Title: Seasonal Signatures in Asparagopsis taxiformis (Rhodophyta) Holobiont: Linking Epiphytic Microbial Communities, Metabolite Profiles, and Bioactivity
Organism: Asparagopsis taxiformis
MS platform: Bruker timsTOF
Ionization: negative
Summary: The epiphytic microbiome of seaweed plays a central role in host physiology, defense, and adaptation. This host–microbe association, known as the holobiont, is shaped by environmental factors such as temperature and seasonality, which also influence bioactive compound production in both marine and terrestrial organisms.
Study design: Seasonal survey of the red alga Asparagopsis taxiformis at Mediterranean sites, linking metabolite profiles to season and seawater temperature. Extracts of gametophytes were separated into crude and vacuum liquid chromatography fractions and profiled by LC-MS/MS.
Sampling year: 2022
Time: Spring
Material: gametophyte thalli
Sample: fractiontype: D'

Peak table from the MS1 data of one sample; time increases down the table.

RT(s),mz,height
439,594.7262,1.6e3
439,670.5979,1.4e3
439,162.9600,1.4e3
439,319.0209,1.3e3
441,666.6653,6.4e3
441,664.6666,6.0e3
441,650.6514,5.0e3
441,668.6623,3.3e3
441,616.6099,2.7e3
441,696.5345,2.5e3
441,801.0759,2.4e3
441,558.6042,1.9e3
441,496.7904,1.7e3
441,307.1556,1.7e3
441,204.9135,1.6e3
441,312.9144,1.5e3
441,138.8752,1.5e3
441,803.0753,1.4e3
441,367.1755,1.3e3
442,239.1654,5.5e3
442,638.5306,4.0e3
442,752.5206,3.3e3
442,796.4703,3.0e3
442,626.7673,2.9e3
442,700.5337,2.9e3
442,750.5233,2.6e3
442,798.4677,2.6e3
442,624.7682,2.3e3
442,628.7644,2.2e3
442,200.8380,2.0e3
442,636.5321,1.7e3
442,794.4720,1.7e3
442,756.5172,1.6e3
442,660.6343,1.4e3
442,256.8452,1.3e3
442,748.5262,1.3e3
442,596.7241,1.2e3
443,172.8430,7.1e3
443,297.1708,6.2e3
443,323.1863,4.8e3
443,251.1290,4.4e3
443,219.1392,4.1e3
443,698.5342,3.1e3
443,580.7107,1.8e3
443,670.9567,1.7e3
443,800.4657,1.6e3
443,494.7916,1.6e3
443,400.8677,1.3e3
444,574.7171,6.6e3
444,237.1498,4.6e3
444,754.5191,3.3e3
444,500.7788,3.0e3
444,363.0099,2.6e3
444,485.2795,2.4e3
444,390.9365,2.2e3
444,622.7023,2.0e3
444,572.7211,2.0e3
444,512.7564,1.4e3
445,261.1860,4.4e3
445,187.0252,2.6e3
445,624.7010,1.7e3
445,485.2182,1.7e3
445,521.2393,1.3e3
446,445.1222,5.2e3
446,524.7233,3.9e3
446,430.8311,2.4e3
446,363.2177,2.0e3
448,600.6506,4.8e3
448,486.2492,4.7e3
448,648.6532,2.4e3
448,432.8298,2.4e3
448,208.9081,2.0e3
448,372.6725,1.6e3
449,345.2069,5.7e3
449,606.9974,4.4e3
449,210.8873,4.4e3
449,638.6251,4.3e3
449,682.5740,4.0e3
449,491.1038,3.8e3
449,547.0657,3.7e3
449,690.5656,3.4e3
449,575.0863,3.3e3
449,510.7233,3.0e3
449,506.7266,2.8e3
449,529.0645,2.6e3
449,527.0673,2.6e3
449,608.9959,1.8e3
449,186.8608,1.7e3
449,483.1157,1.6e3
449,266.8226,1.5e3
449,551.1247,1.5e3
451,756.0528,5.2e3
451,730.5603,5.0e3
451,508.7245,3.8e3
451,444.8108,2.7e3
451,696.6309,2.2e3
451,728.5620,1.9e3
452,755.0504,6.1e3
452,547.2543,4.9e3
452,796.8690,4.5e3
